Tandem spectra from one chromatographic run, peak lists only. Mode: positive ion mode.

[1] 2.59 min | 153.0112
peakList = {78.9958: 254, 79.0205: 80, 88.9913: 40, 90.9809: 124, 97.0075: 999, 101.0136: 312, 102.0111: 46, 104.9936: 178, 108.9860: 87, 109.0105: 122, 110.0190: 210, 111.0236: 41, 118.0201: 95, 120.9897: 33, 122.9710: 73, 123.0099: 114, 123.9782: 100, 132.0146: 37, 139.0027: 52, 140.9781: 237, 141.0135: 259, 150.9649: 40}

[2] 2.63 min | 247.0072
peakList = {90.9024: 196, 99.0030: 56, 108.9139: 33, 125.0019: 120, 125.9729: 31, 126.9246: 31, 140.9966: 154, 143.0122: 339, 143.9834: 275, 153.8926: 202, 159.0069: 999, 161.9942: 32, 168.9169: 181, 168.9920: 274, 171.9057: 377, 186.9275: 529, 187.0036: 415, 189.9149: 61, 204.9374: 39}

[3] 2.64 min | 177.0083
peakList = {76.9978: 98, 77.9848: 44, 86.0040: 308, 86.9928: 145, 87.9948: 89, 95.0092: 999, 96.0071: 252, 97.0048: 51, 98.9938: 37, 104.0139: 473, 105.0111: 152, 107.0007: 51, 108.9961: 44, 116.0060: 282, 117.0033: 159, 118.0005: 153, 125.0115: 91, 126.0100: 105, 146.0079: 98, 147.0052: 121}

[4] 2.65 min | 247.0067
peakList = {90.9037: 273, 97.0084: 51, 99.0030: 61, 108.9152: 133, 108.9711: 35, 125.0016: 258, 125.9732: 87, 127.9883: 35, 140.9942: 213, 143.0121: 472, 143.9841: 401, 144.9350: 34, 153.8936: 252, 153.9644: 46, 159.0072: 999, 168.9183: 307, 168.9921: 312, 170.9187: 42, 171.8767: 61, 171.9044: 550, 171.9808: 43, 173.9097: 57, 186.9297: 632, 187.0024: 495, 189.9131: 215}

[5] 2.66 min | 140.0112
peakList = {77.8894: 42, 78.9603: 55, 78.9975: 336, 79.0207: 107, 80.9886: 98, 96.9826: 58, 97.0083: 999, 99.0019: 345, 109.9789: 46, 110.0076: 157, 110.9798: 88, 117.0162: 54, 120.9602: 90, 122.9725: 42, 124.9643: 115, 125.9708: 37, 129.9693: 60}

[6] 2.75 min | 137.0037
peakList = {77.9869: 337, 79.0215: 40, 86.0020: 122, 86.9936: 999, 87.9291: 142, 87.9847: 36, 90.9651: 30, 95.0083: 759, 95.9986: 686, 97.0023: 101, 102.9498: 44, 104.0151: 180, 108.0079: 56, 116.0063: 102, 118.9560: 31, 120.9646: 58, 125.0103: 124}

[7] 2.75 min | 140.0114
peakList = {78.9961: 267, 80.9946: 278, 81.0152: 102, 84.9419: 72, 88.9929: 162, 89.9605: 69, 90.9889: 98, 91.0939: 115, 92.9753: 141, 93.9817: 108, 97.0102: 874, 98.0055: 235, 99.0038: 999, 107.9594: 76, 108.9689: 142, 110.0102: 216, 115.0181: 101, 118.9946: 111, 124.9624: 124, 125.0038: 185, 125.9510: 74, 125.9738: 63, 132.8301: 51}

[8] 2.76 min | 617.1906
peakList = {81.0323: 111, 93.0688: 114, 105.0022: 72, 105.0329: 999, 106.0378: 68, 119.0514: 69, 120.0514: 70, 120.0809: 112, 121.0665: 417, 122.0651: 69, 127.0402: 78, 131.0486: 145, 147.0458: 128, 177.0605: 245, 193.0480: 99, 195.0675: 133, 204.9701: 68, 315.0900: 116, 316.0922: 79, 332.6783: 73, 333.0987: 137, 407.1054: 89, 419.1140: 233, 425.1354: 70, 437.1256: 108, 455.1441: 161, 546.5947: 77, 617.1886: 461}

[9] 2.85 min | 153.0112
peakList = {78.9973: 231, 79.0209: 79, 90.9065: 113, 90.9442: 161, 91.9855: 54, 92.9481: 99, 93.0069: 98, 97.0085: 999, 101.0125: 75, 101.1410: 92, 102.9116: 72, 104.9593: 138, 104.9942: 246, 106.9752: 131, 106.9932: 65, 108.9875: 295, 109.0120: 353, 110.0203: 253, 118.0178: 78, 122.9698: 107, 123.0093: 342, 123.9753: 118, 135.9300: 56, 139.0014: 57, 140.9808: 169, 141.0180: 360, 141.9883: 71, 142.0196: 134}

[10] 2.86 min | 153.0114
peakList = {78.9939: 229, 79.0213: 300, 83.9898: 80, 90.9413: 39, 92.9481: 59, 95.0419: 62, 97.0090: 999, 101.0134: 335, 103.0939: 56, 104.9953: 199, 105.9882: 31, 108.9892: 183, 109.0134: 311, 110.0155: 134, 115.0152: 69, 116.9082: 45, 118.0160: 70, 122.9681: 111, 123.0075: 76, 126.9994: 53, 132.0154: 204, 138.9795: 84, 139.0007: 215, 140.9821: 596, 141.0194: 365, 141.9872: 212, 142.0122: 57}

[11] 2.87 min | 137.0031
peakList = {73.9996: 42, 76.9981: 74, 77.9885: 166, 86.0039: 290, 86.9291: 31, 86.9931: 789, 87.9279: 74, 87.9958: 56, 95.0086: 999, 95.9830: 82, 95.9986: 504, 97.0022: 114, 99.0045: 37, 104.0134: 282, 105.0105: 41, 116.0040: 101}

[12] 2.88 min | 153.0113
peakList = {74.9309: 124, 77.0156: 49, 78.9959: 272, 79.0228: 157, 88.9894: 103, 96.9734: 93, 97.0074: 999, 98.0123: 48, 101.0147: 175, 104.9597: 117, 104.9947: 51, 106.9749: 78, 108.9921: 82, 109.0115: 105, 110.0230: 61, 118.0152: 145, 120.9515: 65, 122.9665: 60, 123.0085: 208, 124.9818: 106, 127.0025: 50, 138.9484: 66, 140.9444: 38, 140.9782: 393, 141.0131: 294, 141.9865: 97, 142.9938: 162, 150.9629: 58}

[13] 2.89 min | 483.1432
peakList = {145.0527: 225, 162.0553: 61, 172.0417: 135, 173.0486: 59, 177.0432: 101, 188.0354: 35, 190.0507: 300, 191.0565: 42, 204.0292: 32, 204.0667: 117, 205.0725: 299, 206.0497: 62, 206.0754: 41, 218.0463: 40, 232.0634: 45, 345.0526: 48, 359.0690: 51, 377.0684: 38, 391.0905: 61, 419.0880: 104, 420.0912: 33, 423.2458: 37, 437.1013: 999, 438.1037: 151, 451.1137: 270, 452.1168: 61, 483.1387: 74}

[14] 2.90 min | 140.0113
peakList = {78.9965: 63, 79.0166: 163, 80.9953: 222, 95.0057: 97, 95.9966: 123, 97.0089: 699, 99.0015: 594, 103.9604: 141, 109.9795: 116, 110.0054: 172, 110.0780: 114, 115.0140: 131, 119.0102: 157, 120.9777: 159, 124.9654: 999, 125.0003: 192, 125.9586: 159, 125.9915: 104, 126.9792: 101}

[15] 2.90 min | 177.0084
peakList = {76.9967: 35, 77.9880: 50, 86.0030: 307, 86.9989: 127, 87.9991: 49, 95.0090: 999, 96.0053: 254, 97.0028: 78, 104.0147: 492, 105.0135: 120, 106.0119: 35, 107.0013: 51, 108.9959: 37, 116.0057: 212, 117.0039: 222, 118.0013: 115, 125.0122: 78, 126.0083: 47, 146.0070: 54, 147.0062: 73}

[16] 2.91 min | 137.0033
peakList = {77.9881: 282, 86.0039: 437, 86.9647: 35, 86.9931: 861, 87.9980: 99, 95.0091: 818, 95.9987: 999, 96.9863: 37, 96.9980: 46, 98.9944: 59, 104.0141: 739, 105.0081: 61, 108.0115: 67, 116.0061: 221, 125.0118: 30}

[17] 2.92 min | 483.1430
peakList = {87.0442: 125, 145.0491: 168, 146.0576: 137, 152.9948: 126, 162.0464: 136, 169.0366: 110, 172.0014: 90, 172.0473: 218, 190.0532: 488, 191.0495: 133, 205.0755: 304, 219.0611: 145, 220.0580: 174, 221.0481: 88, 260.0611: 132, 267.1450: 89, 305.0966: 129, 360.0789: 105, 391.0869: 99, 405.2198: 97, 423.2489: 999, 424.2557: 184, 425.2562: 119, 437.1010: 745, 438.1016: 195, 451.1281: 463, 452.1191: 147, 483.1392: 125}

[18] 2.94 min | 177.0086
peakList = {76.9979: 70, 77.9852: 43, 86.0036: 284, 86.9976: 226, 87.9969: 84, 91.0550: 44, 95.0089: 999, 96.0066: 336, 97.0029: 145, 104.0142: 561, 105.0109: 106, 107.0013: 43, 107.9960: 30, 108.9967: 56, 109.9877: 46, 116.0048: 116, 117.0023: 164, 117.9992: 54, 125.0114: 104, 126.0081: 61, 137.0028: 31, 146.0074: 76, 147.0052: 82}

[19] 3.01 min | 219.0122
peakList = {108.0173: 42, 125.9736: 90, 131.0907: 38, 140.9963: 143, 143.9300: 67, 143.9836: 429, 145.9203: 40, 145.9766: 78, 155.9794: 35, 158.9518: 83, 159.0070: 999, 160.9974: 81, 161.9982: 69, 163.9699: 30, 200.9966: 62, 219.0121: 119}

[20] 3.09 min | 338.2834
peakList = {70.0643: 31, 97.0763: 38, 101.9309: 28, 101.9488: 54, 116.0745: 92, 117.0705: 21, 119.9613: 48, 123.0924: 43, 124.0763: 16, 124.1036: 19, 125.1097: 77, 137.9683: 23, 142.0866: 130, 153.1268: 29, 154.1354: 46, 166.1347: 80, 167.1378: 15, 179.9676: 32, 182.1082: 19, 197.9749: 20, 199.9711: 22, 217.9841: 25, 226.1553: 350, 227.1589: 26, 228.1983: 22, 259.9835: 22, 321.0771: 25, 338.2835: 999}

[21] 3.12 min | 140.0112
peakList = {78.9875: 71, 80.9781: 43, 80.9953: 86, 90.9868: 93, 95.0111: 85, 97.0071: 999, 99.0041: 182, 105.9060: 58, 106.0132: 82, 107.9619: 120, 110.9840: 39, 117.0144: 240, 118.9957: 55, 119.0169: 149, 120.0236: 54, 124.9607: 77, 125.0001: 111, 125.9698: 143, 126.9803: 42, 127.9504: 34, 128.9696: 74, 133.9905: 40}

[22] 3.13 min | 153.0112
peakList = {76.9285: 52, 78.9952: 432, 79.0220: 106, 88.9879: 84, 90.9478: 85, 90.9793: 45, 92.9385: 55, 97.0076: 999, 101.0143: 207, 106.9715: 41, 108.9553: 32, 108.9815: 56, 110.0193: 169, 118.0129: 171, 122.9405: 47, 122.9581: 42, 123.0072: 105, 125.9598: 39, 137.9223: 68, 138.9521: 106, 138.9979: 213, 140.9779: 210, 141.0167: 389}

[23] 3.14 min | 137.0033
peakList = {77.9879: 115, 78.0102: 33, 79.0039: 35, 80.0153: 55, 86.0043: 238, 86.9931: 419, 87.9296: 101, 88.0007: 32, 95.0088: 675, 95.9985: 999, 98.9847: 30, 99.0046: 49, 102.9718: 39, 104.0128: 356, 107.9937: 32, 108.0086: 38, 116.0063: 87, 117.0007: 49, 118.9465: 34, 125.0114: 151}

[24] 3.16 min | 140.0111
peakList = {78.9959: 743, 79.0213: 140, 80.9926: 387, 81.0168: 147, 88.9920: 242, 90.9850: 195, 92.8600: 145, 93.9106: 64, 94.9744: 55, 97.0073: 957, 98.9829: 168, 99.0027: 999, 100.9739: 207, 101.9819: 145, 102.9829: 179, 106.9537: 76, 106.9910: 116, 110.0101: 132, 115.0173: 143, 117.0130: 224, 124.9620: 631, 124.9992: 146, 125.9751: 70}

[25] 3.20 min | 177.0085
peakList = {69.9882: 32, 77.9940: 74, 86.0035: 390, 86.9979: 155, 87.9964: 84, 95.0086: 999, 96.0037: 339, 97.0048: 151, 104.0145: 401, 105.0138: 165, 107.0002: 37, 108.0024: 50, 108.9947: 79, 116.0064: 317, 117.0028: 182, 118.0022: 112, 125.0107: 151, 126.0085: 94, 146.0062: 67, 147.0059: 120}

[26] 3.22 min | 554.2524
peakList = {79.0202: 217, 128.9878: 139, 135.1157: 134, 146.9969: 117, 161.1358: 170, 165.0106: 126, 170.9952: 312, 177.0090: 140, 189.0070: 626, 207.0223: 156, 231.0173: 160, 247.2116: 118, 249.0374: 141, 323.0279: 220, 365.0429: 152, 451.0821: 727, 476.2373: 349, 476.7420: 246, 477.2410: 126, 484.2348: 177, 484.7368: 110, 485.2433: 999, 485.7445: 619, 486.2453: 118, 503.3472: 159, 511.1018: 362, 515.2424: 213, 533.3530: 288}

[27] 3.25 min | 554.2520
peakList = {79.0201: 242, 109.1045: 259, 116.9870: 141, 119.0900: 189, 121.1032: 123, 159.1133: 125, 170.9991: 182, 173.0149: 142, 173.1291: 162, 175.1527: 207, 177.0136: 128, 185.0060: 160, 189.0105: 430, 189.1671: 119, 190.9953: 131, 203.1813: 153, 323.0328: 127, 335.0645: 113, 339.2215: 230, 424.7054: 129, 451.0766: 496, 476.2511: 264, 484.2449: 179, 485.2476: 999, 485.7432: 450, 511.1010: 196, 515.2490: 170, 519.3549: 118}

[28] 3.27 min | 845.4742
peakList = {95.0849: 164, 109.1010: 153, 121.1020: 127, 135.1164: 88, 141.0178: 525, 147.1175: 98, 149.1340: 133, 159.0299: 94, 161.1333: 100, 163.1495: 126, 175.1497: 93, 177.1667: 104, 187.1505: 80, 189.1633: 89, 201.1684: 91, 203.1793: 198, 215.1786: 104, 217.1971: 87, 229.1935: 83, 233.1888: 110, 247.2123: 86, 405.3509: 170, 423.3661: 731, 424.3662: 219, 441.3724: 999, 442.3768: 198, 599.3939: 271, 600.3976: 97}

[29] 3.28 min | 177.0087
peakList = {76.9975: 54, 77.9892: 37, 86.0041: 367, 87.0000: 114, 87.9977: 74, 91.0528: 32, 95.0088: 999, 96.0061: 369, 97.0040: 70, 104.0139: 357, 105.0130: 128, 107.9896: 33, 116.0051: 313, 117.0037: 116, 117.9988: 101, 125.0114: 71, 126.0086: 49, 146.0084: 96, 147.0068: 116}

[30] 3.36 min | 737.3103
peakList = {95.0853: 554, 107.0875: 206, 109.1008: 401, 121.1000: 338, 135.1164: 442, 137.1309: 360, 149.1322: 760, 175.1502: 206, 187.1507: 196, 189.0051: 191, 189.1605: 190, 201.1640: 230, 205.1958: 934, 207.0202: 195, 237.0284: 317, 279.0408: 999, 291.1939: 295, 335.0287: 249, 377.0735: 229, 395.0894: 447, 423.3685: 262, 437.0934: 309, 483.3869: 722, 484.3943: 218, 497.1151: 205, 557.1147: 418, 659.2922: 290, 659.7986: 301}

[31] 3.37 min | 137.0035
peakList = {74.0121: 36, 76.9965: 79, 77.9032: 50, 77.9870: 326, 80.0057: 46, 86.0008: 410, 86.9917: 949, 87.9973: 74, 91.0515: 34, 94.9829: 31, 95.0092: 999, 95.9730: 34, 95.9982: 650, 97.0041: 107, 104.0144: 257, 107.9911: 67, 108.0098: 72, 116.0034: 210, 120.0023: 38, 125.0093: 104}

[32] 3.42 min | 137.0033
peakList = {77.9855: 124, 78.9830: 36, 86.0032: 208, 86.9926: 999, 87.9283: 51, 88.0005: 96, 89.9962: 55, 94.9866: 83, 95.0081: 991, 95.9701: 31, 95.9994: 857, 96.9985: 75, 99.0075: 51, 103.9622: 34, 104.0132: 559, 105.0070: 58, 116.0037: 54, 116.9980: 77, 118.9941: 52, 125.0092: 115}

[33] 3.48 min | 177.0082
peakList = {76.9963: 41, 86.0031: 204, 86.9935: 114, 91.0553: 62, 95.0093: 999, 96.0051: 205, 97.0032: 75, 98.0008: 30, 104.0144: 384, 105.0117: 69, 108.9933: 60, 116.0057: 214, 117.0041: 180, 118.0000: 107, 125.0100: 117, 126.0076: 72, 138.0055: 36, 147.0062: 130}

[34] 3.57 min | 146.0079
peakList = {76.9983: 121, 77.9880: 107, 86.0039: 95, 86.9931: 999, 88.9188: 103, 90.9473: 47, 95.0070: 455, 95.9982: 500, 104.0135: 272, 106.9794: 179, 108.0121: 155, 108.9418: 121, 115.9864: 126, 116.0114: 243, 124.9363: 114, 125.0119: 92, 125.9574: 87, 134.9208: 663, 135.9183: 227, 136.9149: 233, 138.9284: 65}

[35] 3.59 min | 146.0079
peakList = {71.9309: 85, 72.9352: 73, 73.9366: 155, 77.9879: 217, 77.9983: 255, 79.0210: 143, 82.9277: 129, 86.0026: 553, 86.9936: 961, 87.0472: 50, 89.9694: 89, 95.0089: 999, 95.9966: 640, 96.9967: 116, 99.9637: 117, 100.1126: 156, 100.9417: 84, 104.0154: 303, 106.9790: 109, 107.9228: 57, 108.9572: 58, 116.9110: 134, 117.9122: 91, 119.9139: 169, 120.0006: 160, 134.0128: 110, 135.9282: 59, 141.9249: 76}

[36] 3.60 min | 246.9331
peakList = {87.8987: 39, 90.9038: 265, 108.9124: 92, 109.9777: 43, 111.9977: 44, 119.0860: 35, 123.0084: 43, 125.0014: 53, 125.9157: 38, 126.9241: 39, 140.9949: 115, 143.0123: 258, 143.9831: 184, 153.8945: 407, 159.0061: 690, 168.8772: 77, 168.9183: 427, 168.9880: 173, 171.9046: 999, 171.9834: 79, 172.9082: 85, 186.9281: 844, 187.0040: 371, 187.9331: 47, 189.9134: 304, 200.0716: 45, 203.9523: 60, 204.9382: 107}

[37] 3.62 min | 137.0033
peakList = {77.9863: 390, 78.9863: 61, 81.9389: 63, 83.0183: 60, 86.0032: 579, 86.9935: 999, 87.9297: 57, 87.9821: 53, 88.9680: 67, 90.0706: 60, 95.0087: 968, 95.9979: 968, 96.9777: 37, 99.0036: 52, 99.0244: 44, 102.9554: 38, 104.0131: 390, 104.0801: 44, 105.0062: 40, 106.0249: 32, 106.9998: 95, 107.9901: 40, 116.0042: 221, 116.9973: 34, 118.9476: 81, 118.9931: 44, 125.0125: 224}

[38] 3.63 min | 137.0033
peakList = {76.9982: 90, 77.9888: 195, 78.9766: 58, 80.0126: 40, 86.0033: 331, 86.9924: 999, 87.1056: 37, 87.9319: 35, 87.9981: 112, 88.9252: 35, 94.9062: 56, 95.0080: 843, 95.9987: 876, 97.9943: 49, 99.0060: 41, 100.9355: 32, 104.0139: 590, 107.0010: 39, 109.0061: 35, 116.0042: 39, 124.9616: 63, 125.0123: 271}

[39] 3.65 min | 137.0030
peakList = {70.0075: 38, 73.9813: 43, 76.9975: 70, 77.9868: 283, 79.0216: 31, 79.9840: 30, 86.0025: 460, 86.9925: 762, 87.9252: 59, 87.9977: 94, 90.9402: 54, 91.9197: 44, 95.0083: 999, 95.9992: 548, 97.0057: 32, 102.9521: 67, 103.9859: 71, 104.0144: 616, 107.9919: 32, 116.0055: 206, 125.0108: 155}

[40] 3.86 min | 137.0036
peakList = {72.9384: 42, 77.9891: 249, 79.0231: 58, 86.0039: 310, 86.9944: 695, 87.9354: 90, 95.0085: 999, 95.9717: 86, 95.9972: 690, 96.9617: 48, 98.0039: 54, 100.9744: 31, 102.9701: 37, 104.0134: 448, 104.8666: 86, 105.0101: 72, 107.0024: 73, 116.0071: 96, 120.9646: 110, 125.0117: 66}

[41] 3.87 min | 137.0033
peakList = {70.9792: 47, 77.9002: 81, 77.9879: 276, 78.9907: 66, 86.0032: 262, 86.9928: 537, 87.0309: 36, 87.9283: 70, 87.9882: 58, 95.0092: 999, 95.9518: 37, 95.9985: 899, 96.9995: 38, 99.0045: 37, 104.0123: 190, 107.0004: 31, 116.0042: 184, 118.9910: 45}

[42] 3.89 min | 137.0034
peakList = {69.9880: 61, 76.9900: 52, 77.9875: 299, 79.0227: 37, 80.9180: 51, 86.0037: 531, 86.9786: 198, 86.9931: 675, 87.9054: 36, 87.9290: 93, 87.9979: 51, 90.0058: 50, 93.0042: 50, 94.9860: 48, 95.0087: 999, 95.0554: 46, 95.9986: 683, 96.9989: 80, 97.9959: 63, 99.0067: 101, 100.0017: 51, 104.0143: 363, 105.0140: 39, 107.9908: 53, 115.9995: 104, 117.0068: 58, 120.9610: 43, 129.0041: 51}

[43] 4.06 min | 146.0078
peakList = {71.9901: 274, 72.9364: 150, 86.0021: 316, 90.9486: 203, 95.0097: 999, 95.9988: 231, 104.0133: 882, 114.9998: 170, 115.9791: 218, 120.9381: 105, 125.0100: 62, 134.9164: 98, 135.9281: 100, 136.9339: 259}

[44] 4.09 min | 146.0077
peakList = {74.0128: 154, 76.9187: 115, 76.9995: 147, 77.9890: 285, 86.9920: 999, 95.0030: 543, 96.0024: 350, 96.9993: 124, 108.9380: 108, 116.0068: 90, 118.0767: 95, 126.9830: 111, 137.9160: 114, 137.9497: 120}

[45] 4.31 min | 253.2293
peakList = {71.0521: 126, 82.0667: 83, 110.9134: 81, 134.9581: 92, 137.9295: 98, 142.9268: 230, 150.9398: 109, 151.9422: 121, 158.9543: 94, 162.9458: 113, 168.0896: 62, 168.9471: 69, 168.9693: 82, 170.0122: 109, 173.9000: 55, 174.9113: 111, 177.1317: 57, 188.9330: 227, 192.9192: 63, 253.2284: 999}

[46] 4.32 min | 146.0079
peakList = {95.0094: 999, 104.0135: 93, 109.9871: 94, 124.9930: 122, 128.9679: 71, 131.0513: 45}

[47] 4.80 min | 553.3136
peakList = {79.0178: 75, 91.0500: 44, 147.1146: 41, 223.0593: 33, 225.0441: 126, 251.0480: 975, 252.0525: 47, 285.0081: 47, 299.0592: 172, 307.1114: 513, 308.1138: 87, 355.0684: 79, 363.1741: 999, 364.1805: 110, 371.1018: 32, 419.2363: 548, 420.2383: 107, 475.2943: 310, 476.3016: 49}

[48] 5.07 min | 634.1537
peakList = {81.0690: 23, 87.0454: 23, 146.0172: 28, 168.0564: 18, 214.0316: 22, 225.0419: 21, 228.0395: 19, 259.1759: 25, 279.0790: 20, 284.8122: 18, 288.0123: 30, 323.0869: 26, 325.9762: 28, 357.0573: 20, 358.0712: 57, 364.2107: 16, 372.1747: 16, 374.0877: 29, 379.8116: 17, 409.2679: 17, 427.2982: 17, 438.0507: 25, 451.0108: 22, 516.0770: 18, 617.1631: 16, 618.4660: 16, 631.2299: 17, 634.1552: 999}

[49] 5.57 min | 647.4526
peakList = {127.0021: 6, 133.0902: 7, 204.1335: 6, 256.2702: 7, 310.8412: 6, 405.1909: 19, 423.2000: 38, 424.1277: 5, 490.3394: 5, 492.0851: 7, 535.2077: 7, 535.3240: 101, 536.3269: 27, 540.0267: 8, 561.3654: 6, 569.2430: 6, 600.1741: 6, 627.0837: 6, 647.4511: 999}

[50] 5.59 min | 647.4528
peakList = {130.1561: 8, 222.8733: 5, 227.1365: 6, 240.0992: 8, 304.2884: 6, 311.0670: 8, 348.3141: 5, 377.1946: 6, 400.4250: 5, 405.1978: 9, 423.2036: 55, 424.1921: 6, 441.1913: 8, 482.8255: 8, 517.2842: 6, 517.3217: 7, 535.2578: 7, 535.3232: 103, 536.3215: 35, 632.6537: 7, 647.4523: 999}

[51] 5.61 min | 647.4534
peakList = {79.0253: 8, 90.9758: 8, 110.0678: 6, 135.0068: 7, 135.1153: 7, 147.0067: 8, 149.1347: 6, 161.1254: 7, 199.1174: 7, 216.9263: 7, 303.7502: 8, 319.9511: 7, 321.0172: 6, 326.8145: 7, 333.9689: 8, 343.1483: 6, 361.1995: 7, 405.1985: 18, 423.2060: 24, 424.1992: 16, 433.0778: 7, 517.2711: 12, 517.3093: 10, 535.3248: 101, 536.3395: 9, 571.8422: 7, 581.0217: 10, 647.4521: 999}

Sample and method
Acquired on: Maxis II HD Bruker q-TOF
Run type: standard
Data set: NIH NPAC ACONN Natural Products 2179 Standards analyzed by untargeted LC-MS/MS in positive ion mode part 2
Tags: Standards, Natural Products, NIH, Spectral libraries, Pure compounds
